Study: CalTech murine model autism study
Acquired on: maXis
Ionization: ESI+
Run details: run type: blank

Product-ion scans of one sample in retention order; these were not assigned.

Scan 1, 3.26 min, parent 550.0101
mz 90.949 abund 13
mz 107.084 abund 9
mz 110.068 abund 9
mz 133.970 abund 9
mz 154.057 abund 15
mz 156.095 abund 13
mz 171.099 abund 10
mz 175.991 abund 9
mz 189.070 abund 10
mz 222.921 abund 15
mz 233.065 abund 9
mz 245.939 abund 9
mz 256.035 abund 11
mz 358.958 abund 12
mz 365.181 abund 9
mz 403.971 abund 9
mz 412.866 abund 8
mz 464.444 abund 12
mz 474.177 abund 11
mz 485.979 abund 9
mz 497.119 abund 9
mz 526.517 abund 10
mz 526.997 abund 100
mz 527.511 abund 16
mz 531.523 abund 12
mz 536.513 abund 11
mz 539.489 abund 9
mz 548.062 abund 10

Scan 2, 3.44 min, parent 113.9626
mz 90.948 abund 22
mz 97.969 abund 13
mz 113.962 abund 100

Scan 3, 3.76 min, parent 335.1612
mz 88.052 abund 7
mz 135.000 abund 6
mz 182.994 abund 4
mz 212.915 abund 9
mz 223.036 abund 8
mz 254.041 abund 7
mz 264.007 abund 5
mz 273.730 abund 5
mz 286.934 abund 8
mz 287.010 abund 6
mz 287.946 abund 3
mz 311.152 abund 6
mz 331.983 abund 5
mz 333.104 abund 8
mz 335.159 abund 100

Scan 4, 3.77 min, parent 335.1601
mz 140.070 abund 9
mz 166.979 abund 8
mz 167.025 abund 5
mz 184.985 abund 10
mz 191.020 abund 9
mz 193.040 abund 6
mz 202.989 abund 7
mz 205.096 abund 8
mz 222.896 abund 13
mz 232.841 abund 6
mz 235.966 abund 11
mz 272.967 abund 9
mz 274.019 abund 8
mz 277.066 abund 6
mz 280.035 abund 13
mz 290.923 abund 8
mz 318.949 abund 10
mz 322.700 abund 9
mz 329.093 abund 6
mz 329.994 abund 8
mz 331.105 abund 9
mz 333.165 abund 8
mz 333.268 abund 8
mz 333.338 abund 8
mz 335.164 abund 100

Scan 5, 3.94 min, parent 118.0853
mz 116.972 abund 4
mz 117.070 abund 6
mz 117.933 abund 4
mz 117.956 abund 11
mz 118.085 abund 100
mz 118.120 abund 5

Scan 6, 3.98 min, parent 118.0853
mz 115.053 abund 9
mz 118.087 abund 100

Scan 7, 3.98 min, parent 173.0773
mz 109.063 abund 7
mz 117.066 abund 10
mz 117.961 abund 7
mz 125.964 abund 11
mz 130.936 abund 9
mz 131.026 abund 10
mz 131.930 abund 6
mz 131.949 abund 6
mz 140.952 abund 8
mz 143.963 abund 8
mz 149.959 abund 8
mz 151.921 abund 9
mz 173.077 abund 100

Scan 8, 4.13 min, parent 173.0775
mz 81.069 abund 5
mz 91.955 abund 4
mz 111.042 abund 5
mz 128.071 abund 5
mz 131.926 abund 10
mz 132.099 abund 5
mz 137.963 abund 5
mz 149.937 abund 5
mz 150.964 abund 4
mz 155.977 abund 10
mz 167.955 abund 6
mz 171.088 abund 3
mz 173.077 abund 100

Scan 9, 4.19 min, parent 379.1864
mz 145.125 abund 11
mz 157.016 abund 7
mz 181.026 abund 11
mz 182.881 abund 9
mz 211.946 abund 14
mz 258.998 abund 10
mz 264.054 abund 9
mz 284.837 abund 7
mz 292.805 abund 6
mz 300.956 abund 5
mz 307.902 abund 14
mz 322.963 abund 5
mz 323.131 abund 7
mz 331.210 abund 9
mz 331.984 abund 5
mz 344.984 abund 9
mz 349.164 abund 8
mz 354.118 abund 8
mz 377.145 abund 9
mz 379.188 abund 100

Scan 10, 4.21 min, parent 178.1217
mz 119.047 abund 16
mz 134.994 abund 9
mz 153.969 abund 6
mz 155.977 abund 13
mz 160.082 abund 14
mz 172.953 abund 9
mz 178.125 abund 100

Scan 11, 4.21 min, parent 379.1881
mz 80.947 abund 11
mz 145.118 abund 10
mz 177.026 abund 13
mz 178.987 abund 10
mz 179.070 abund 17
mz 199.978 abund 10
mz 203.018 abund 5
mz 217.077 abund 7
mz 225.045 abund 12
mz 230.121 abund 11
mz 255.233 abund 20
mz 276.849 abund 9
mz 277.076 abund 8
mz 284.961 abund 8
mz 296.895 abund 9
mz 308.805 abund 9
mz 321.251 abund 10
mz 330.157 abund 10
mz 332.944 abund 5
mz 336.805 abund 9
mz 343.973 abund 15
mz 353.940 abund 10
mz 377.138 abund 11
mz 377.225 abund 8
mz 377.257 abund 13
mz 379.188 abund 100

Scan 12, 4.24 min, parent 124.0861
mz 80.048 abund 61
mz 124.087 abund 100

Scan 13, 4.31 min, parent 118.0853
mz 94.011 abund 8
mz 118.084 abund 100

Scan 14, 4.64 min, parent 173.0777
mz 116.071 abund 7
mz 125.964 abund 4
mz 133.927 abund 6
mz 149.924 abund 5
mz 149.941 abund 9
mz 154.981 abund 5
mz 173.077 abund 100

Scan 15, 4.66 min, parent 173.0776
mz 131.085 abund 6
mz 143.004 abund 8
mz 148.976 abund 13
mz 148.997 abund 6
mz 149.947 abund 4
mz 150.014 abund 7
mz 150.964 abund 9
mz 153.950 abund 6
mz 154.965 abund 6
mz 155.973 abund 9
mz 169.976 abund 14
mz 173.080 abund 100

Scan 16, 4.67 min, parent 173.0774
mz 93.018 abund 6
mz 125.960 abund 5
mz 129.066 abund 4
mz 131.924 abund 7
mz 132.929 abund 3
mz 133.970 abund 6
mz 150.959 abund 3
mz 154.969 abund 8
mz 155.968 abund 4
mz 163.007 abund 4
mz 173.077 abund 100

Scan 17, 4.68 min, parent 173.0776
mz 89.940 abund 5
mz 115.034 abund 6
mz 122.010 abund 5
mz 128.972 abund 9
mz 131.933 abund 9
mz 132.958 abund 8
mz 149.938 abund 14
mz 149.964 abund 5
mz 150.940 abund 5
mz 173.077 abund 100

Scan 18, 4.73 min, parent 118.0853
mz 76.928 abund 11
mz 118.086 abund 100

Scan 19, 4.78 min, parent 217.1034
mz 153.935 abund 4
mz 161.096 abund 5
mz 174.957 abund 8
mz 183.012 abund 5
mz 185.888 abund 3
mz 192.959 abund 3
mz 193.991 abund 3
mz 194.036 abund 6
mz 194.937 abund 4
mz 204.055 abund 7
mz 205.009 abund 5
mz 210.987 abund 5
mz 217.104 abund 100

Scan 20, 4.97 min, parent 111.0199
mz 79.016 abund 12
mz 87.005 abund 68
mz 88.004 abund 89
mz 88.021 abund 16
mz 92.898 abund 6
mz 96.010 abund 99
mz 97.009 abund 44
mz 97.026 abund 37
mz 98.008 abund 44
mz 99.013 abund 42
mz 100.010 abund 16
mz 105.017 abund 26
mz 106.015 abund 100
mz 108.017 abund 19
mz 109.022 abund 21

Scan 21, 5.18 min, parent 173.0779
mz 88.075 abund 7
mz 90.946 abund 14
mz 104.983 abund 5
mz 137.094 abund 6
mz 149.955 abund 8
mz 151.980 abund 5
mz 153.940 abund 9
mz 154.973 abund 10
mz 167.970 abund 6
mz 173.079 abund 100

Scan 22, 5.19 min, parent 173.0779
mz 87.044 abund 4
mz 91.048 abund 2
mz 91.951 abund 4
mz 131.927 abund 5
mz 148.977 abund 4
mz 153.959 abund 2
mz 155.931 abund 4
mz 155.966 abund 7
mz 162.973 abund 6
mz 173.078 abund 100

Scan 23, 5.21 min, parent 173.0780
mz 97.101 abund 8
mz 130.968 abund 12
mz 131.929 abund 9
mz 150.968 abund 7
mz 151.977 abund 9
mz 154.965 abund 6
mz 173.079 abund 100

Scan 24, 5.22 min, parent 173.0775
mz 105.031 abund 6
mz 113.941 abund 12
mz 131.931 abund 6
mz 131.948 abund 7
mz 132.950 abund 6
mz 149.938 abund 7
mz 150.015 abund 6
mz 151.939 abund 9
mz 154.967 abund 10
mz 156.982 abund 9
mz 158.066 abund 7
mz 159.008 abund 7
mz 167.949 abund 4
mz 173.077 abund 100

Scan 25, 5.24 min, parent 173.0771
mz 116.067 abund 8
mz 131.927 abund 13
mz 131.975 abund 12
mz 132.950 abund 5
mz 149.941 abund 9
mz 149.957 abund 7
mz 150.011 abund 8
mz 153.966 abund 15
mz 154.964 abund 6
mz 173.077 abund 100

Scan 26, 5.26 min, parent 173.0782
mz 84.957 abund 4
mz 115.037 abund 7
mz 126.969 abund 10
mz 131.928 abund 7
mz 149.936 abund 7
mz 154.965 abund 8
mz 156.971 abund 12
mz 167.949 abund 10
mz 173.077 abund 100

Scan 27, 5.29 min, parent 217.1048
mz 99.986 abund 10
mz 102.055 abund 10
mz 132.952 abund 8
mz 143.082 abund 13
mz 149.016 abund 20
mz 155.973 abund 7
mz 173.993 abund 8
mz 174.896 abund 15
mz 174.954 abund 11
mz 184.860 abund 6
mz 191.967 abund 11
mz 192.971 abund 19
mz 199.106 abund 10
mz 204.095 abund 13
mz 217.102 abund 100

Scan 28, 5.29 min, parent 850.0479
mz 134.047 abund 8
mz 170.088 abund 6
mz 175.993 abund 8
mz 209.145 abund 7
mz 212.918 abund 7
mz 215.139 abund 7
mz 256.968 abund 7
mz 258.102 abund 8
mz 286.181 abund 12
mz 300.212 abund 7
mz 306.684 abund 8
mz 329.188 abund 7
mz 367.266 abund 8
mz 369.793 abund 7
mz 471.961 abund 10
mz 492.835 abund 7
mz 531.033 abund 7
mz 544.746 abund 9
mz 548.963 abund 10
mz 563.979 abund 16
mz 606.311 abund 7
mz 641.727 abund 7
mz 682.393 abund 7
mz 694.021 abund 11
mz 807.999 abund 100
mz 808.995 abund 15
mz 831.667 abund 7
mz 850.037 abund 32

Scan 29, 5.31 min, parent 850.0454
mz 129.102 abund 13
mz 136.074 abund 8
mz 168.117 abund 13
mz 201.143 abund 8
mz 319.935 abund 10
mz 328.928 abund 9
mz 355.913 abund 7
mz 431.942 abund 9
mz 435.030 abund 11
mz 493.264 abund 9
mz 529.287 abund 9
mz 543.955 abund 8
mz 560.570 abund 8
mz 563.968 abund 11
mz 576.696 abund 8
mz 592.036 abund 7
mz 622.588 abund 10
mz 675.974 abund 10
mz 676.995 abund 9
mz 687.634 abund 11
mz 695.993 abund 8
mz 706.337 abund 9
mz 708.971 abund 8
mz 760.444 abund 11
mz 783.372 abund 12
mz 808.008 abund 100
mz 809.006 abund 9
mz 850.053 abund 32

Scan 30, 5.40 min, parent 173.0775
mz 102.946 abund 4
mz 131.928 abund 22
mz 144.982 abund 8
mz 148.956 abund 8
mz 148.978 abund 3
mz 149.937 abund 24
mz 151.136 abund 4
mz 151.943 abund 6
mz 153.967 abund 9
mz 155.979 abund 4
mz 156.100 abund 9
mz 156.144 abund 4
mz 167.969 abund 7
mz 169.996 abund 7
mz 173.078 abund 100

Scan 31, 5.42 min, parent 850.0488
mz 110.022 abund 9
mz 213.022 abund 7
mz 233.165 abund 9
mz 234.962 abund 8
mz 242.204 abund 7
mz 246.918 abund 7
mz 262.157 abund 10
mz 411.915 abund 8
mz 442.248 abund 8
mz 476.346 abund 11
mz 477.009 abund 15
mz 481.516 abund 10
mz 489.777 abund 7
mz 522.627 abund 10
mz 563.961 abund 9
mz 614.784 abund 8
mz 675.989 abund 8
mz 693.984 abund 7
mz 695.400 abund 10
mz 727.006 abund 10
mz 744.906 abund 7
mz 787.992 abund 10
mz 794.698 abund 9
mz 808.003 abund 100
mz 809.001 abund 20
mz 809.050 abund 9
mz 825.049 abund 8
mz 850.043 abund 33

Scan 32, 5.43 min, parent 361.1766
mz 80.948 abund 7
mz 117.071 abund 8
mz 173.929 abund 11
mz 190.940 abund 10
mz 195.978 abund 6
mz 219.997 abund 7
mz 223.072 abund 9
mz 237.110 abund 7
mz 249.893 abund 8
mz 256.856 abund 7
mz 272.866 abund 5
mz 278.027 abund 5
mz 295.161 abund 8
mz 306.894 abund 14
mz 313.963 abund 8
mz 316.830 abund 9
mz 319.875 abund 7
mz 329.887 abund 9
mz 334.828 abund 7
mz 336.890 abund 6
mz 341.691 abund 4
mz 351.886 abund 7
mz 361.177 abund 100

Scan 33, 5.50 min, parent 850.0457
mz 167.930 abund 5
mz 221.952 abund 5
mz 228.907 abund 5
mz 230.106 abund 5
mz 245.936 abund 11
mz 256.975 abund 7
mz 272.115 abund 6
mz 278.912 abund 5
mz 305.980 abund 5
mz 313.202 abund 5
mz 386.174 abund 7
mz 431.953 abund 6
mz 460.987 abund 5
mz 489.728 abund 9
mz 516.241 abund 6
mz 563.958 abund 6
mz 637.912 abund 6
mz 655.608 abund 5
mz 676.995 abund 6
mz 689.154 abund 6
mz 738.710 abund 6
mz 807.998 abund 100
mz 809.005 abund 20
mz 813.771 abund 5
mz 820.043 abund 5
mz 824.501 abund 6
mz 848.475 abund 6
mz 850.045 abund 18

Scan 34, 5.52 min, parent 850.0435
mz 127.050 abund 5
mz 130.102 abund 6
mz 173.991 abund 7
mz 185.960 abund 5
mz 196.138 abund 5
mz 245.092 abund 6
mz 268.133 abund 5
mz 272.124 abund 11
mz 285.009 abund 8
mz 313.033 abund 6
mz 317.200 abund 9
mz 319.932 abund 6
mz 339.941 abund 6
mz 349.968 abund 6
mz 446.667 abund 7
mz 525.742 abund 7
mz 563.976 abund 6
mz 620.229 abund 5
mz 675.983 abund 7
mz 705.917 abund 10
mz 742.407 abund 5
mz 771.755 abund 8
mz 799.874 abund 7
mz 807.999 abund 100
mz 809.012 abund 17
mz 824.002 abund 6
mz 825.785 abund 6
mz 850.043 abund 53

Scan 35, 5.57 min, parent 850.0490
mz 137.135 abund 6
mz 221.113 abund 6
mz 223.073 abund 7
mz 245.940 abund 6
mz 252.259 abund 6
mz 273.903 abund 6
mz 286.958 abund 7
mz 304.931 abund 6
mz 389.184 abund 5
mz 470.822 abund 5
mz 543.953 abund 7
mz 626.948 abund 5
mz 650.987 abund 5
mz 655.951 abund 6
mz 656.985 abund 6
mz 665.673 abund 6
mz 675.873 abund 7
mz 675.980 abund 11
mz 676.996 abund 11
mz 695.976 abund 6
mz 737.890 abund 6
mz 738.434 abund 10
mz 773.603 abund 7
mz 808.007 abund 100
mz 808.994 abund 14
mz 830.502 abund 5
mz 845.944 abund 7
mz 850.052 abund 43

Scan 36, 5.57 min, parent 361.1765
mz 133.977 abund 7
mz 163.070 abund 10
mz 189.085 abund 7
mz 198.904 abund 9
mz 222.043 abund 11
mz 250.992 abund 7
mz 252.903 abund 8
mz 273.033 abund 11
mz 275.045 abund 10
mz 294.797 abund 10
mz 299.817 abund 13
mz 320.912 abund 7
mz 329.904 abund 10
mz 331.868 abund 7
mz 335.857 abund 12
mz 336.924 abund 16
mz 340.937 abund 10
mz 346.900 abund 8
mz 359.226 abund 9
mz 361.180 abund 100

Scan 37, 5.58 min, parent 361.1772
mz 163.058 abund 12
mz 163.081 abund 22
mz 177.920 abund 12
mz 206.906 abund 11
mz 218.813 abund 12
mz 251.226 abund 13
mz 265.009 abund 16
mz 276.079 abund 19
mz 313.963 abund 16
mz 318.065 abund 12
mz 320.367 abund 10
mz 335.277 abund 9
mz 338.939 abund 16
mz 343.217 abund 14
mz 361.177 abund 100

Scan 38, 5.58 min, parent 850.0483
mz 138.053 abund 8
mz 236.840 abund 9
mz 241.155 abund 7
mz 243.229 abund 7
mz 245.937 abund 15
mz 246.006 abund 10
mz 247.938 abund 14
mz 259.965 abund 6
mz 333.096 abund 7
mz 428.765 abund 7
mz 432.725 abund 7
mz 472.771 abund 7
mz 533.804 abund 8
mz 543.961 abund 18
mz 563.957 abund 9
mz 655.971 abund 13
mz 665.894 abund 8
mz 675.560 abund 9
mz 675.968 abund 12
mz 681.264 abund 9
mz 698.063 abund 7
mz 729.520 abund 7
mz 754.526 abund 10
mz 807.919 abund 9
mz 807.998 abund 100
mz 808.999 abund 21
mz 846.504 abund 7
mz 850.041 abund 23

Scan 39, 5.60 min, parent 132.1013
mz 75.102 abund 6
mz 86.097 abund 21
mz 87.999 abund 3
mz 90.946 abund 6
mz 106.015 abund 7
mz 111.021 abund 8
mz 121.966 abund 6
mz 132.099 abund 100

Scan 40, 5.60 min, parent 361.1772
mz 163.070 abund 15
mz 168.147 abund 10
mz 195.125 abund 12
mz 204.952 abund 10
mz 211.939 abund 9
mz 240.062 abund 11
mz 265.248 abund 14
mz 278.979 abund 10
mz 287.076 abund 8
mz 320.856 abund 17
mz 327.837 abund 11
mz 333.148 abund 8
mz 334.006 abund 9
mz 337.204 abund 9
mz 343.362 abund 17
mz 359.235 abund 10
mz 361.179 abund 100

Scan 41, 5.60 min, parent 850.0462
mz 80.936 abund 9
mz 157.073 abund 9
mz 161.092 abund 11
mz 164.955 abund 9
mz 194.003 abund 9
mz 245.869 abund 9
mz 271.855 abund 11
mz 284.928 abund 9
mz 300.928 abund 11
mz 307.974 abund 9
mz 335.146 abund 12
mz 360.120 abund 11
mz 368.956 abund 10
mz 526.511 abund 10
mz 555.935 abund 12
mz 655.985 abund 11
mz 675.995 abund 14
mz 696.669 abund 9
mz 722.209 abund 9
mz 758.796 abund 9
mz 806.758 abund 12
mz 808.002 abund 100
mz 808.983 abund 11
mz 812.905 abund 9
mz 814.904 abund 10
mz 819.711 abund 9
mz 824.940 abund 10
mz 850.046 abund 74

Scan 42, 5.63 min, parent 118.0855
mz 76.934 abund 6
mz 94.942 abund 15
mz 103.954 abund 7
mz 104.015 abund 6
mz 112.023 abund 6
mz 118.084 abund 100

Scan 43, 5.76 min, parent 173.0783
mz 97.064 abund 9
mz 125.965 abund 18
mz 129.132 abund 8
mz 131.927 abund 19
mz 133.933 abund 7
mz 141.950 abund 11
mz 149.938 abund 9
mz 151.940 abund 8
mz 155.972 abund 8
mz 159.080 abund 9
mz 173.079 abund 100

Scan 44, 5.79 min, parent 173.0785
mz 86.867 abund 14
mz 130.964 abund 6
mz 131.953 abund 9
mz 132.927 abund 7
mz 133.925 abund 8
mz 145.073 abund 5
mz 148.973 abund 6
mz 150.017 abund 6
mz 150.973 abund 5
mz 153.958 abund 4
mz 154.954 abund 6
mz 167.948 abund 10
mz 167.969 abund 12
mz 168.977 abund 6
mz 169.951 abund 7
mz 173.077 abund 100

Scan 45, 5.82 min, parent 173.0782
mz 110.970 abund 5
mz 114.051 abund 8
mz 116.926 abund 6
mz 126.970 abund 11
mz 131.046 abund 11
mz 131.928 abund 6
mz 148.971 abund 6
mz 150.011 abund 6
mz 150.071 abund 8
mz 154.964 abund 11
mz 155.968 abund 8
mz 173.078 abund 100

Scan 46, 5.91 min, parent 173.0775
mz 88.954 abund 6
mz 94.964 abund 7
mz 132.965 abund 8
mz 149.937 abund 25
mz 149.957 abund 10
mz 150.011 abund 9
mz 153.959 abund 14
mz 165.012 abund 15
mz 167.942 abund 8
mz 167.984 abund 14
mz 173.078 abund 100

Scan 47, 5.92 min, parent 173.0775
mz 83.927 abund 6
mz 85.940 abund 6
mz 109.970 abund 8
mz 116.065 abund 9
mz 131.926 abund 5
mz 131.950 abund 9
mz 133.930 abund 9
mz 139.985 abund 8
mz 151.938 abund 7
mz 153.958 abund 4
mz 167.949 abund 8
mz 167.977 abund 17
mz 173.078 abund 100

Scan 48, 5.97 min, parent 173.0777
mz 108.948 abund 9
mz 111.946 abund 10
mz 114.952 abund 10
mz 122.021 abund 10
mz 131.930 abund 24
mz 132.086 abund 12
mz 133.932 abund 8
mz 136.058 abund 12
mz 148.933 abund 8
mz 149.960 abund 18
mz 150.009 abund 10
mz 151.947 abund 6
mz 153.957 abund 10
mz 154.957 abund 10
mz 159.990 abund 6
mz 167.972 abund 10
mz 173.078 abund 100

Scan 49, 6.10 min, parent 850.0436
mz 112.044 abund 9
mz 137.078 abund 8
mz 192.000 abund 7
mz 213.018 abund 8
mz 340.943 abund 8
mz 359.945 abund 7
mz 391.841 abund 9
mz 430.390 abund 8
mz 451.939 abund 10
mz 523.943 abund 8
mz 558.648 abund 11
mz 595.341 abund 7
mz 627.702 abund 8
mz 675.836 abund 8
mz 676.007 abund 10
mz 681.099 abund 7
mz 696.004 abund 13
mz 728.213 abund 9
mz 770.492 abund 9
mz 787.894 abund 8
mz 808.003 abund 100
mz 809.002 abund 20
mz 815.010 abund 8
mz 824.425 abund 9
mz 826.574 abund 8
mz 846.508 abund 9
mz 846.622 abund 9
mz 850.053 abund 20

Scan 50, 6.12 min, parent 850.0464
mz 77.082 abund 6
mz 164.921 abund 6
mz 189.046 abund 7
mz 206.154 abund 7
mz 226.977 abund 6
mz 236.955 abund 9
mz 249.121 abund 8
mz 305.981 abund 6
mz 377.227 abund 7
mz 385.747 abund 8
mz 403.915 abund 8
mz 406.957 abund 6
mz 412.750 abund 6
mz 458.202 abund 6
mz 461.005 abund 6
mz 520.039 abund 6
mz 524.464 abund 8
mz 535.264 abund 6
mz 563.980 abund 12
mz 618.294 abund 7
mz 654.831 abund 7
mz 675.986 abund 14
mz 738.342 abund 9
mz 790.073 abund 7
mz 807.998 abund 100
mz 808.996 abund 16
mz 838.711 abund 7
mz 850.044 abund 37

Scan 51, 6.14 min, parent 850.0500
mz 84.042 abund 8
mz 125.032 abund 6
mz 135.031 abund 6
mz 245.947 abund 6
mz 248.914 abund 6
mz 254.973 abund 7
mz 275.970 abund 8
mz 284.289 abund 6
mz 305.929 abund 6
mz 339.940 abund 6
mz 365.852 abund 8
mz 374.894 abund 7
mz 451.959 abund 6
mz 513.893 abund 7
mz 523.930 abund 6
mz 543.958 abund 6
mz 553.151 abund 6
mz 571.825 abund 9
mz 605.741 abund 6
mz 651.534 abund 7
mz 670.354 abund 8
mz 675.970 abund 11
mz 677.667 abund 7
mz 741.021 abund 7
mz 765.810 abund 8
mz 808.003 abund 100
mz 808.992 abund 19
mz 850.041 abund 31
